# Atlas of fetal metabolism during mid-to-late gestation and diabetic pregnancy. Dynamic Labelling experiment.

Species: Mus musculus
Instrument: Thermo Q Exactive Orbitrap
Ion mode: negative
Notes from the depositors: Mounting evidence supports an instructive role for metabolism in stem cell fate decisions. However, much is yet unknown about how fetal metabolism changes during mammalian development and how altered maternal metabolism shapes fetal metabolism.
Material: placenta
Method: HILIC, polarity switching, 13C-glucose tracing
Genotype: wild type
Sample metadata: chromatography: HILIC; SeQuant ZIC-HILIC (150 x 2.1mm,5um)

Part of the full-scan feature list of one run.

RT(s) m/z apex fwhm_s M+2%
926 791.7366 2.3e5 24 -
926 877.7045 2.3e5 24 -
926 844.7188 2.2e5 24 -
926 908.7005 1.4e5 24 -
926 950.6822 1.3e5 20 -
926 860.0441 1.3e5 17 -
926 802.7326 1.3e5 24 -
926 873.3749 1.2e5 17 -
926 983.6685 1.2e5 17 -
926 754.0795 1.1e5 17 -
926 838.0533 1.1e5 20 -
926 683.4366 9.9e4 20 -
926 633.2924 9.4e4 24 -
926 789.4012 9.0e4 24 -
926 526.8266 9.0e4 31 -
926 82.9728 7.7e4 14 -
926 767.4109 7.4e4 24 -
926 368.3824 6.9e4 34 -
926 686.2743 6.7e4 24 -
926 719.2603 6.6e4 24 -
926 966.0081 6.2e4 20 -
926 122.9604 5.8e4 17 -
926 922.1977 5.4e4 17 -
926 772.2422 5.4e4 24 -
926 696.7683 5.3e4 17 -
926 873.7085 5.1e4 17 -
926 878.2061 5.0e4 20 -
926 789.7356 4.5e4 20 -
926 710.2692 4.4e4 24 -
926 845.2203 4.4e4 17 -
926 931.1884 4.0e4 20 -
926 792.2388 4.0e4 24 -
926 902.2015 3.4e4 17 -
926 648.1160 3.3e4 14 -
926 984.1702 2.9e4 20 -
926 944.3517 2.8e4 17 -
926 661.7877 2.8e4 20 -
926 76.1981 2.1e4 14 -
926 73.9763 2.1e4 17 -
926 110.0710 2.1e4 833 -
